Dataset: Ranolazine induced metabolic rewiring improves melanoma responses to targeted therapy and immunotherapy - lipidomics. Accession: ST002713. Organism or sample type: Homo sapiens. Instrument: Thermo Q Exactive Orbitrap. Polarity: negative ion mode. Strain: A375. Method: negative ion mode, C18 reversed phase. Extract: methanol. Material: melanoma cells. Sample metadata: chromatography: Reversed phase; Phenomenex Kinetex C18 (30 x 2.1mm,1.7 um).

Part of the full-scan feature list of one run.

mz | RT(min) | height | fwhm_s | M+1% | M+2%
226.1087 | 3.95 | 3.7e4 | 26 | - | -
297.2077 | 3.95 | 3.6e4 | 15 | - | -
339.2008 | 3.95 | 1.5e5 | 60 | - | -
227.1289 | 3.95 | 9.9e4 | 105 | - | -
187.0972 | 3.95 | 7.9e4 | 71 | - | -
361.1878 | 3.95 | 6.4e4 | 67 | - | -
333.1927 | 3.95 | 6.1e4 | 64 | - | -
311.1509 | 3.95 | 5.8e4 | 66 | - | -
948.7899 | 3.95 | 5.4e4 | 3 | - | -
453.3959 | 3.95 | 5.2e4 | 64 | - | -
425.3283 | 3.95 | 5.2e4 | 30 | - | -
231.1240 | 3.95 | 5.0e4 | 65 | - | -
427.1981 | 3.95 | 4.9e4 | 60 | - | -
295.2285 | 3.95 | 4.7e4 | 64 | - | -
281.1398 | 3.95 | 4.5e4 | 60 | - | -
383.3176 | 3.95 | 4.3e4 | 59 | - | -
325.1301 | 3.95 | 4.2e4 | 61 | - | -
287.1143 | 3.96 | 1.4e5 | 67 | - | -
199.0973 | 3.96 | 1.1e5 | 95 | - | -
411.1580 | 3.96 | 9.8e4 | 17 | - | -
213.1132 | 3.96 | 7.1e4 | 67 | - | -
449.2407 | 3.96 | 6.2e4 | 56 | - | -
787.8292 | 3.96 | 5.9e4 | 6 | - | -
325.1668 | 3.96 | 4.9e4 | 63 | - | -
363.2036 | 3.96 | 4.9e4 | 62 | - | -
167.0707 | 3.96 | 4.5e4 | 64 | - | -
216.8804 | 3.96 | 4.5e4 | 16 | - | -
329.2343 | 3.96 | 4.3e4 | 34 | - | -
533.2979 | 3.96 | 4.1e4 | 63 | - | -
1012.0444 | 3.96 | 3.7e4 | 4 | - | -
261.0985 | 3.96 | 3.7e4 | 9 | - | -
413.1572 | 3.96 | 3.4e4 | 4 | - | -
429.2500 | 3.97 | 5.5e4 | 64 | - | -
312.1728 | 3.97 | 5.4e4 | 58 | - | -
287.1870 | 3.97 | 5.0e4 | 65 | - | -
397.3331 | 3.97 | 4.8e4 | 66 | - | -
325.2023 | 3.97 | 4.0e4 | 58 | - | -
495.4431 | 3.97 | 4.0e4 | 58 | - | -
515.2500 | 3.97 | 3.9e4 | 55 | - | -
467.3750 | 3.97 | 3.9e4 | 55 | - | -
517.3028 | 3.97 | 3.9e4 | 61 | - | -
461.2770 | 3.97 | 3.7e4 | 53 | - | -
487.2186 | 3.97 | 3.5e4 | 22 | - | -
475.2924 | 3.97 | 3.3e4 | 2 | - | -
229.1446 | 3.98 | 1.0e5 | 72 | - | -
413.2188 | 3.98 | 6.9e4 | 74 | - | -
801.8452 | 3.98 | 6.0e4 | 7 | 64 | -
195.1024 | 3.98 | 5.6e4 | 66 | - | -
311.2599 | 3.98 | 5.3e4 | 29 | - | -
267.1244 | 3.98 | 4.8e4 | 64 | - | -
427.2340 | 3.98 | 4.4e4 | 63 | - | -
327.1094 | 3.98 | 3.7e4 | 53 | - | -
391.3171 | 3.98 | 3.3e4 | 22 | - | -
355.1772 | 3.98 | 7.5e4 | 69 | - | -
473.2400 | 3.98 | 6.8e4 | 69 | - | -
303.1820 | 3.98 | 5.0e4 | 64 | - | -
383.2084 | 3.98 | 4.3e4 | 60 | - | -
175.0971 | 3.98 | 4.2e4 | 32 | - | -
457.2816 | 3.98 | 4.0e4 | 23 | - | -
439.3802 | 3.98 | 3.9e4 | 49 | - | -
447.2248 | 3.99 | 6.8e4 | 70 | - | -
341.1248 | 3.99 | 4.5e4 | 61 | - | -
475.2198 | 3.99 | 4.0e4 | 58 | - | -
353.2706 | 3.99 | 3.4e4 | 19 | - | -
157.0612 | 4.00 | 4.2e4 | 37 | - | -
487.2923 | 4.00 | 3.0e4 | 7 | - | -
152.0709 | 4.00 | 9.1e4 | 49 | - | -
365.2192 | 4.00 | 6.3e4 | 58 | - | -
365.1647 | 4.00 | 6.0e4 | 48 | - | -
373.2240 | 4.00 | 5.4e4 | 64 | - | -
151.0869 | 4.00 | 5.0e4 | 42 | - | -
345.2291 | 4.00 | 4.1e4 | 59 | - | -
213.1244 | 4.00 | 3.8e4 | 4 | - | -
204.9730 | 4.00 | 3.3e4 | 4 | - | -
214.1892 | 4.00 | 3.2e4 | 13 | - | -
427.3074 | 4.00 | 3.2e4 | 8 | - | -
228.1243 | 4.01 | 7.4e4 | 47 | - | -
238.1452 | 4.01 | 4.0e4 | 30 | - | -
265.1563 | 4.01 | 3.6e4 | 18 | - | -
214.1526 | 4.01 | 3.2e4 | 9 | - | -
167.0901 | 4.02 | 4.9e4 | 41 | - | -
231.1432 | 4.02 | 3.7e4 | 9 | - | -
270.1719 | 4.02 | 3.5e4 | 5 | - | -
253.1562 | 4.02 | 3.4e4 | 3 | - | -
329.2888 | 4.02 | 7.1e4 | 42 | - | -
325.3118 | 4.02 | 5.8e4 | 66 | - | -
829.8765 | 4.02 | 5.1e4 | 6 | - | -
399.2760 | 4.02 | 3.9e4 | 24 | - | -
401.2551 | 4.02 | 3.7e4 | 45 | - | -
449.2951 | 4.02 | 3.6e4 | 23 | - | -
465.4684 | 4.02 | 3.3e4 | 7 | - | -
441.3231 | 4.02 | 3.3e4 | 3 | - | -
443.2433 | 4.02 | 2.9e4 | 2 | - | -
209.9490 | 4.03 | 1.1e5 | 20 | - | -
517.2664 | 4.03 | 4.8e4 | 57 | - | -
843.8919 | 4.03 | 4.6e4 | 7 | - | -
391.3059 | 4.03 | 3.6e4 | 30 | - | -
330.1652 | 4.03 | 3.0e4 | 5 | - | -
233.1760 | 4.04 | 5.2e4 | 22 | - | -
284.1875 | 4.04 | 3.7e4 | 4 | - | -
302.1980 | 4.04 | 3.2e4 | 4 | - | -
489.2712 | 4.06 | 6.8e4 | 67 | - | -
136.0758 | 4.06 | 6.6e4 | 76 | - | -
306.2019 | 4.06 | 4.6e4 | 48 | - | -
196.0976 | 4.06 | 3.7e4 | 18 | - | -
267.1721 | 4.06 | 3.6e4 | 8 | - | -
245.8952 | 4.06 | 3.5e4 | 12 | - | -
265.1562 | 4.06 | 3.3e4 | 14 | - | -
475.2927 | 4.06 | 3.1e4 | 2 | - | -
429.1770 | 4.06 | 3.1e4 | 6 | - | -
177.1028 | 4.06 | 3.0e4 | 3 | - | -
535.3132 | 4.06 | 2.7e4 | 2 | - | -
499.2923 | 4.08 | 3.0e4 | 4 | - | -
204.9730 | 4.08 | 2.9e4 | 6 | - | -
493.5001 | 4.08 | 2.6e4 | 2 | - | -
284.1619 | 4.08 | 2.6e4 | 5 | - | -
871.9238 | 4.08 | 3.3e4 | 5 | - | -
411.2032 | 4.08 | 3.0e4 | 10 | - | -
141.0912 | 4.08 | 2.8e4 | 10 | - | -
241.0718 | 4.08 | 2.8e4 | 4 | - | -
319.1405 | 4.10 | 2.7e4 | 7 | - | -
126.0550 | 4.11 | 3.2e4 | 12 | - | -
547.3128 | 4.11 | 2.9e4 | 3 | - | -
375.2400 | 4.11 | 2.8e4 | 4 | - | -
407.1947 | 4.11 | 2.6e4 | 4 | - | -
453.2351 | 4.12 | 3.4e4 | 4 | - | -
885.9398 | 4.12 | 3.2e4 | 4 | - | -
375.2943 | 4.13 | 4.2e4 | 45 | - | -
397.2601 | 4.13 | 3.0e4 | 4 | - | -
191.1074 | 4.13 | 3.0e4 | 8 | - | -
475.2924 | 4.13 | 3.0e4 | 5 | - | -
633.6205 | 4.13 | 2.9e4 | 4 | - | -
153.0550 | 4.13 | 2.6e4 | 4 | - | -
229.1811 | 4.13 | 2.5e4 | 3 | - | -
537.4899 | 4.14 | 2.8e4 | 6 | - | -
421.2100 | 4.15 | 2.6e4 | 5 | - | -
559.2760 | 4.15 | 2.4e4 | 3 | - | -
197.1545 | 4.15 | 2.7e4 | 8 | - | -
543.2818 | 4.15 | 2.5e4 | 3 | - | -
618.4861 | 4.15 | 2.3e4 | 2 | - | -
722.5145 | 4.16 | 2.9e4 | 6 | - | -
529.2643 | 4.16 | 2.5e4 | 2 | - | -
195.1388 | 4.18 | 2.8e4 | 6 | - | -
455.2655 | 4.18 | 2.6e4 | 3 | - | -
273.1714 | 4.18 | 2.8e4 | 5 | - | -
239.0602 | 4.18 | 2.6e4 | 2 | - | -
743.5444 | 4.19 | 2.8e4 | 7 | - | -
212.1292 | 4.20 | 1.2e5 | 44 | - | -
214.1449 | 4.20 | 1.1e5 | 34 | - | -
168.1024 | 4.20 | 1.1e5 | 64 | - | -
269.1513 | 4.20 | 9.6e4 | 60 | - | -
169.0976 | 4.20 | 9.6e4 | 53 | - | -
216.1241 | 4.20 | 9.1e4 | 47 | - | -
198.1133 | 4.20 | 7.5e4 | 45 | - | -
272.1511 | 4.20 | 7.2e4 | 41 | - | -
182.0818 | 4.20 | 7.1e4 | 46 | - | -
224.1293 | 4.20 | 6.9e4 | 41 | - | -
244.1558 | 4.20 | 6.6e4 | 37 | - | -
188.1289 | 4.20 | 6.3e4 | 41 | - | -
210.1135 | 4.20 | 6.3e4 | 39 | - | -
288.1824 | 4.20 | 6.2e4 | 39 | - | -
213.1244 | 4.20 | 5.5e4 | 12 | - | -
174.1131 | 4.20 | 5.3e4 | 35 | - | -
227.1403 | 4.20 | 4.7e4 | 33 | - | -
159.1020 | 4.20 | 4.7e4 | 38 | - | -
241.1560 | 4.20 | 4.2e4 | 32 | - | -
300.1823 | 4.20 | 4.2e4 | 15 | - | -
179.0821 | 4.20 | 4.0e4 | 15 | - | -
341.2087 | 4.20 | 4.0e4 | 7 | - | -
281.1513 | 4.20 | 3.9e4 | 17 | - | -
257.1505 | 4.20 | 3.9e4 | 17 | - | -
327.1930 | 4.20 | 3.9e4 | 4 | - | -
302.1979 | 4.20 | 3.8e4 | 6 | - | -
231.1432 | 4.20 | 3.6e4 | 6 | - | -
284.1620 | 4.20 | 3.6e4 | 3 | - | -
202.1083 | 4.20 | 3.5e4 | 2 | - | -
267.1357 | 4.20 | 3.5e4 | 4 | - | -
267.1721 | 4.20 | 3.4e4 | 7 | - | -
232.1556 | 4.20 | 3.4e4 | 5 | - | -
253.1562 | 4.20 | 3.4e4 | 2 | - | -
208.0978 | 4.20 | 3.2e4 | 8 | - | -
231.1603 | 4.20 | 3.1e4 | 9 | - | -
225.1609 | 4.20 | 3.0e4 | 6 | - | -
141.0912 | 4.20 | 2.8e4 | 8 | - | -
343.2496 | 4.20 | 2.6e4 | 5 | - | -
353.1613 | 4.21 | 3.1e4 | 3 | - | -
529.2652 | 4.21 | 2.9e4 | 2 | - | -
248.1409 | 4.21 | 2.5e4 | 5 | - | -
447.2611 | 4.22 | 2.8e4 | 10 | - | -
193.0866 | 4.22 | 2.4e4 | 2 | - | -
371.2447 | 4.23 | 2.9e4 | 11 | - | -
225.1860 | 4.23 | 2.5e4 | 5 | - | -
267.2336 | 4.24 | 2.6e4 | 3 | - | -
203.1287 | 4.24 | 2.3e4 | 2 | - | -
473.2035 | 4.25 | 2.4e4 | 3 | - | -
537.4899 | 4.26 | 2.8e4 | 7 | - | -
461.2040 | 4.26 | 2.3e4 | 2 | - | -
421.2457 | 4.27 | 2.8e4 | 11 | - | -
641.5738 | 4.27 | 2.3e4 | 4 | - | -
397.2602 | 4.29 | 2.4e4 | 2 | - | -
161.9129 | 4.30 | 5.4e4 | 18 | - | -
365.2667 | 4.30 | 3.1e4 | 37 | - | -
216.0957 | 4.31 | 2.5e4 | 5 | - | -
789.5519 | 4.31 | 3.0e4 | 2 | - | -
216.8803 | 4.31 | 3.0e4 | 5 | - | -
134.8937 | 4.32 | 1.3e5 | 7 | - | -
159.9781 | 4.32 | 4.8e4 | 10 | - | -
160.9731 | 4.32 | 4.2e4 | 9 | - | -
243.9533 | 4.32 | 2.9e4 | 4 | - | -
281.1252 | 4.32 | 2.9e4 | 19 | - | -
512.2362 | 4.32 | 2.9e4 | 3 | - | -
239.2019 | 4.32 | 2.7e4 | 3 | - | -
561.2923 | 4.32 | 2.5e4 | 5 | - | -
136.8907 | 4.33 | 4.6e4 | 6 | - | -
509.3627 | 4.33 | 3.5e4 | 29 | - | -
156.9803 | 4.33 | 6.8e4 | 10 | - | -
655.5528 | 4.33 | 3.8e4 | 1 | - | -
748.5296 | 4.34 | 9.3e4 | 5 | 53 | -
722.5145 | 4.34 | 9.3e4 | 4 | 47 | -
750.5456 | 4.34 | 8.7e4 | 4 | 48 | -
847.5832 | 4.34 | 8.5e4 | 4 | - | -
849.5982 | 4.34 | 5.1e4 | 4 | - | -
790.5373 | 4.34 | 4.4e4 | 4 | - | -
776.5580 | 4.34 | 3.9e4 | 2 | - | -
311.1145 | 4.34 | 3.4e4 | 37 | - | -
807.5525 | 4.34 | 2.9e4 | 2 | - | -
449.2949 | 4.34 | 2.9e4 | 9 | - | -
819.5529 | 4.34 | 2.9e4 | 3 | - | -
593.3740 | 4.34 | 2.8e4 | 11 | - | -
365.1377 | 4.34 | 2.6e4 | 3 | - | -
821.5683 | 4.35 | 1.6e5 | 5 | 53 | 20
716.5250 | 4.35 | 1.3e5 | 4 | 50 | -
846.6230 | 4.35 | 1.2e5 | 3 | 49 | -
885.5520 | 4.35 | 9.4e4 | 5 | 42 | -
790.5628 | 4.35 | 9.3e4 | 5 | 43 | -
816.5782 | 4.35 | 8.8e4 | 4 | 54 | -
794.5467 | 4.35 | 7.5e4 | 5 | 77 | 41
700.5301 | 4.35 | 6.6e4 | 3 | 57 | -
746.5146 | 4.35 | 6.6e4 | 4 | 61 | -
418.3264 | 4.35 | 6.2e4 | 7 | - | -
774.5455 | 4.35 | 5.2e4 | 3 | - | -
804.5781 | 4.35 | 5.1e4 | 5 | - | -
863.5668 | 4.35 | 5.0e4 | 5 | - | -
820.5612 | 4.35 | 4.2e4 | 4 | - | -
887.5659 | 4.35 | 4.0e4 | 3 | - | -
842.5944 | 4.35 | 3.3e4 | 3 | - | -
714.5095 | 4.35 | 3.3e4 | 2 | - | -
390.2951 | 4.35 | 3.1e4 | 5 | - | -
861.5516 | 4.35 | 3.0e4 | 3 | - | -
465.4680 | 4.35 | 2.4e4 | 3 | - | -
764.5221 | 4.35 | 4.6e4 | 4 | - | -
793.5328 | 4.35 | 4.5e4 | 4 | - | -
792.5784 | 4.35 | 4.0e4 | 2 | - | -
411.3124 | 4.35 | 3.1e4 | 17 | - | -
232.9755 | 4.36 | 3.4e4 | 25 | - | -
343.2494 | 4.37 | 2.5e4 | 3 | - | -
199.8047 | 4.37 | 8.4e4 | 26 | - | -
417.1924 | 4.37 | 3.1e4 | 28 | - | -
633.6203 | 4.37 | 2.6e4 | 5 | - | -
195.8105 | 4.38 | 1.3e5 | 26 | - | -
319.1770 | 4.38 | 3.8e4 | 60 | - | -
559.3137 | 4.38 | 3.0e4 | 16 | - | -
441.2864 | 4.38 | 2.9e4 | 12 | - | -
469.2442 | 4.38 | 2.9e4 | 8 | - | -
300.1540 | 4.38 | 2.7e4 | 9 | - | -
375.2397 | 4.38 | 2.6e4 | 6 | - | -
391.2348 | 4.38 | 2.6e4 | 7 | - | -
475.2558 | 4.39 | 6.1e4 | 73 | - | -
319.1403 | 4.39 | 4.0e4 | 29 | - | -
485.2398 | 4.39 | 3.8e4 | 42 | - | -
340.2038 | 4.39 | 2.8e4 | 16 | - | -
450.1986 | 4.39 | 2.8e4 | 8 | - | -
242.1116 | 4.39 | 2.8e4 | 7 | - | -
496.2411 | 4.39 | 2.6e4 | 3 | - | -
162.0190 | 4.39 | 2.5e4 | 7 | - | -
579.5367 | 4.39 | 2.3e4 | 7 | - | -
207.1389 | 4.39 | 4.6e4 | 52 | - | -
457.2089 | 4.39 | 4.6e4 | 60 | - | -
292.0620 | 4.39 | 3.8e4 | 19 | - | -
457.2815 | 4.39 | 3.7e4 | 29 | - | -
501.2349 | 4.39 | 3.6e4 | 36 | - | -
353.3068 | 4.39 | 3.2e4 | 18 | - | -
193.0866 | 4.39 | 2.6e4 | 6 | - | -
411.2395 | 4.39 | 2.5e4 | 2 | - | -
425.2916 | 4.39 | 2.3e4 | 3 | - | -
451.2564 | 4.40 | 3.4e4 | 32 | - | -
329.2340 | 4.40 | 3.3e4 | 23 | - | -
318.1645 | 4.40 | 3.2e4 | 28 | - | -
415.1616 | 4.40 | 2.9e4 | 23 | - | -
513.2699 | 4.40 | 2.7e4 | 7 | - | -
335.1720 | 4.40 | 2.6e4 | 13 | - | -
526.2529 | 4.40 | 4.3e4 | 60 | - | -
529.2645 | 4.40 | 3.6e4 | 28 | - | -
559.2766 | 4.40 | 2.9e4 | 8 | - | -
451.4529 | 4.40 | 2.6e4 | 20 | - | -
315.2181 | 4.40 | 2.3e4 | 4 | - | -
209.1293 | 4.41 | 2.5e4 | 5 | - | -
170.0816 | 4.41 | 2.5e4 | 5 | - | -
543.2819 | 4.42 | 3.2e4 | 13 | - | -
297.2076 | 4.42 | 3.0e4 | 25 | - | -
537.4898 | 4.42 | 2.8e4 | 15 | - | -
495.2815 | 4.42 | 2.3e4 | 4 | - | -
239.2019 | 4.42 | 2.3e4 | 3 | - | -
522.2201 | 4.42 | 2.2e4 | 4 | - | -
371.2446 | 4.43 | 3.2e4 | 25 | - | -
391.3170 | 4.43 | 2.8e4 | 6 | - | -
250.0482 | 4.43 | 2.8e4 | 9 | - | -
203.0923 | 4.43 | 2.4e4 | 3 | - | -
509.4218 | 4.43 | 2.4e4 | 3 | - | -
455.2290 | 4.44 | 3.7e4 | 25 | - | -
485.2765 | 4.44 | 3.6e4 | 53 | - | -
411.2031 | 4.44 | 3.4e4 | 30 | - | -
501.3081 | 4.44 | 3.1e4 | 10 | - | -
425.1833 | 4.44 | 2.5e4 | 4 | - | -
183.1385 | 4.44 | 3.2e4 | 16 | - | -
545.2594 | 4.44 | 3.1e4 | 20 | - | -
233.1548 | 4.44 | 2.9e4 | 15 | - | -
169.0975 | 4.44 | 2.9e4 | 4 | - | -
267.2335 | 4.44 | 2.8e4 | 16 | - | -
573.2921 | 4.44 | 2.6e4 | 9 | - | -
481.4273 | 4.44 | 2.4e4 | 6 | - | -
519.2815 | 4.45 | 4.0e4 | 28 | - | -
290.9694 | 4.45 | 3.5e4 | 31 | - | -
241.0719 | 4.45 | 3.3e4 | 32 | - | -
397.2600 | 4.45 | 3.2e4 | 21 | - | -
561.2919 | 4.45 | 2.9e4 | 3 | - | -
511.2759 | 4.45 | 2.8e4 | 6 | - | -
191.1073 | 4.45 | 2.6e4 | 18 | - | -
153.0549 | 4.45 | 2.5e4 | 7 | - | -
135.0442 | 4.45 | 2.2e4 | 3 | - | -
508.2404 | 4.45 | 3.2e4 | 18 | - | -
164.0710 | 4.45 | 2.8e4 | 21 | - | -
633.6202 | 4.45 | 2.6e4 | 12 | - | -
387.2397 | 4.45 | 2.3e4 | 7 | - | -
316.1489 | 4.46 | 2.5e4 | 4 | - | -
513.3080 | 4.46 | 2.1e4 | 2 | - | -
557.2979 | 4.47 | 2.4e4 | 3 | - | -
535.3131 | 4.47 | 3.0e4 | 17 | - | -
292.0259 | 4.47 | 3.0e4 | 8 | - | -
181.0536 | 4.47 | 2.6e4 | 4 | - | -
216.8803 | 4.47 | 2.5e4 | 11 | - | -
357.1198 | 4.47 | 2.5e4 | 6 | - | -
431.2657 | 4.47 | 2.5e4 | 5 | - | -
425.2916 | 4.47 | 2.4e4 | 3 | - | -
337.1876 | 4.47 | 2.3e4 | 5 | - | -
399.2758 | 4.48 | 3.5e4 | 32 | - | -
455.2656 | 4.48 | 3.3e4 | 29 | - | -
494.2251 | 4.48 | 3.3e4 | 25 | - | -
363.1670 | 4.48 | 3.0e4 | 4 | - | -
575.3082 | 4.48 | 2.5e4 | 2 | - | -
464.1780 | 4.48 | 2.5e4 | 5 | - | -
471.2968 | 4.48 | 2.3e4 | 5 | - | -
457.3178 | 4.48 | 2.1e4 | 4 | - | -
166.9931 | 4.49 | 4.7e4 | 68 | - | -
447.2610 | 4.49 | 3.6e4 | 23 | - | -
214.1527 | 4.49 | 3.4e4 | 27 | - | -
466.1940 | 4.49 | 2.9e4 | 18 | - | -
195.1387 | 4.49 | 2.9e4 | 7 | - | -
547.3132 | 4.49 | 2.6e4 | 10 | - | -
169.1227 | 4.49 | 2.4e4 | 3 | - | -
272.1228 | 4.49 | 2.3e4 | 3 | - | -
367.1768 | 4.49 | 2.2e4 | 3 | - | -
168.0659 | 4.49 | 2.1e4 | 4 | - | -
477.2504 | 4.49 | 9.7e4 | 66 | - | -
501.2717 | 4.49 | 5.2e4 | 64 | - | -
277.0673 | 4.49 | 4.7e4 | 22 | - | -
503.2507 | 4.49 | 4.7e4 | 62 | - | -
405.1782 | 4.49 | 3.9e4 | 48 | - | -
353.1615 | 4.49 | 3.3e4 | 29 | - | -
547.2765 | 4.49 | 3.2e4 | 23 | - | -
473.2033 | 4.49 | 3.1e4 | 21 | - | -
533.2617 | 4.49 | 2.8e4 | 8 | - | -
551.3084 | 4.49 | 2.8e4 | 3 | - | -
295.1556 | 4.49 | 2.7e4 | 10 | - | -
374.1915 | 4.49 | 2.6e4 | 15 | - | -
311.1871 | 4.49 | 2.4e4 | 15 | - | -
299.0777 | 4.49 | 2.4e4 | 8 | - | -
158.0815 | 4.49 | 2.4e4 | 3 | - | -
229.1810 | 4.50 | 3.0e4 | 30 | - | -
529.3021 | 4.50 | 3.0e4 | 31 | - | -
411.2395 | 4.50 | 2.6e4 | 13 | - | -
465.2360 | 4.51 | 2.5e4 | 9 | - | -
288.0313 | 4.51 | 8.0e4 | 61 | - | -
407.1942 | 4.52 | 3.5e4 | 26 | - | -
487.2922 | 4.52 | 3.0e4 | 13 | - | -
495.2822 | 4.52 | 2.6e4 | 3 | - | -
395.3536 | 4.52 | 2.5e4 | 5 | - | -
573.3291 | 4.52 | 2.2e4 | 3 | - | -
561.2924 | 4.52 | 2.5e4 | 7 | - | -
431.1934 | 4.53 | 5.8e4 | 69 | - | -
491.2876 | 4.53 | 4.3e4 | 56 | - | -
463.2564 | 4.53 | 3.5e4 | 39 | - | -
461.2042 | 4.53 | 3.5e4 | 25 | - | -
435.2611 | 4.53 | 3.3e4 | 42 | - | -
545.2968 | 4.53 | 3.2e4 | 30 | - | -
393.2142 | 4.53 | 3.1e4 | 25 | - | -
371.2810 | 4.53 | 2.5e4 | 4 | - | -
330.1648 | 4.54 | 3.2e4 | 28 | - | -
512.2361 | 4.54 | 3.2e4 | 22 | - | -
403.1621 | 4.54 | 2.9e4 | 14 | - | -
